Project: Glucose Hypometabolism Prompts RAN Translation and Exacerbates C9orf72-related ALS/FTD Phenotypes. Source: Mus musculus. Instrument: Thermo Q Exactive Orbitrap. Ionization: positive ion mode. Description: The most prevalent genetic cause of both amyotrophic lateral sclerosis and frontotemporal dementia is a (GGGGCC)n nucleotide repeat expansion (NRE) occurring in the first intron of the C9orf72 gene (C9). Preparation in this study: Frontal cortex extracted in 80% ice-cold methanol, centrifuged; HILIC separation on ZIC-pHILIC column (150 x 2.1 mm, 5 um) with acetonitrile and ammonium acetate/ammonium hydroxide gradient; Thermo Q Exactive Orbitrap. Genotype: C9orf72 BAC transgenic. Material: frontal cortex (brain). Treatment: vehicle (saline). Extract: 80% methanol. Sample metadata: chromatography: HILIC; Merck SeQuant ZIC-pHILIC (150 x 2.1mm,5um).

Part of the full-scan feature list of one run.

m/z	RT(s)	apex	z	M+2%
226.158	130	2.8e4	-	-
564.357	130	2.7e4	-	-
242.174	130	2.1e4	-	-
240.195	130	1.9e4	-	-
259.189	130	1.9e4	-	-
200.164	132	3.5e4	-	-
254.159	132	2.3e4	-	-
204.138	132	1.9e4	-	-
163.124	132	1.9e4	-	-
169.085	132	1.8e4	-	-
197.116	132	1.6e4	-	-
208.154	133	7.5e4	-	-
240.180	133	5.6e4	-	-
261.132	133	5.4e4	-	-
206.153	133	5.1e4	-	-
115.075	133	3.3e4	-	-
190.122	133	3.3e4	-	-
83.057	133	3.2e4	-	-
299.161	133	3.1e4	-	-
123.080	133	2.7e4	-	-
258.205	133	1.7e4	-	-
70.065	133	1.6e4	-	-
366.916	133	1.5e4	-	-
150.127	133	1.5e4	-	-
325.221	134	2.5e5	1	-
342.247	134	1.6e5	1	-
347.202	134	1.4e5	1	-
191.127	134	8.6e4	-	-
216.195	134	6.4e4	-	-
194.153	134	5.9e4	-	-
296.169	134	5.0e4	-	-
83.063	134	2.9e4	-	-
224.163	134	2.8e4	-	-
251.139	134	2.8e4	-	-
198.184	134	2.7e4	-	-
196.169	134	2.7e4	-	-
244.130	134	2.6e4	-	-
284.169	134	2.3e4	-	-
236.127	134	1.9e4	-	-
238.179	134	1.6e4	-	-
520.331	136	6.8e4	1	-
240.143	136	5.2e4	-	-
270.190	136	4.2e4	-	-
237.169	136	4.2e4	-	-
226.179	136	2.8e4	-	-
227.103	136	2.6e4	-	-
228.159	136	2.5e4	-	-
220.169	136	2.2e4	-	-
223.117	136	1.9e4	-	-
220.132	136	1.8e4	-	-
199.132	136	1.6e4	-	-
476.305	137	1.7e5	1	-
180.101	137	1.7e5	1	-
217.154	137	5.1e4	-	-
236.164	137	4.9e4	-	-
208.132	137	3.8e4	-	-
191.142	137	3.4e4	-	-
210.148	137	3.3e4	-	-
173.164	137	3.3e4	-	-
181.169	137	3.2e4	-	-
282.190	137	2.4e4	-	-
222.148	137	2.3e4	-	-
182.031	137	2.2e4	-	-
183.101	137	1.8e4	-	-
206.117	137	1.6e4	-	-
146.117	138	2.8e5	1	-
209.138	138	1.2e5	-	-
226.164	138	1.1e5	-	-
268.174	138	8.4e4	-	-
180.138	138	6.9e4	-	-
168.138	138	3.9e4	-	-
196.132	138	3.7e4	-	-
206.138	138	3.6e4	-	-
167.117	138	3.4e4	-	-
246.152	138	2.9e4	-	-
170.153	138	2.8e4	-	-
232.190	138	2.6e4	-	-
163.139	138	2.0e4	-	-
149.117	138	1.7e4	-	-
215.125	140	2.6e5	1	-
167.154	140	2.1e4	-	-
192.101	140	1.9e4	-	-
164.073	141	1.2e5	-	-
194.084	141	6.3e4	-	-
196.117	141	1.9e4	-	-
216.066	141	1.8e4	-	-
203.138	143	8.3e4	-	-
223.153	143	5.0e4	-	-
176.106	143	4.2e4	-	-
371.226	143	3.2e4	-	-
123.099	143	2.3e4	-	-
166.122	144	9.7e4	-	-
327.200	144	9.6e4	-	-
182.153	144	7.8e4	-	-
154.122	144	5.1e4	-	-
187.122	144	4.6e4	-	-
153.102	144	4.0e4	-	-
153.138	144	2.9e4	-	-
349.182	144	2.8e4	-	-
388.233	144	2.0e4	-	-
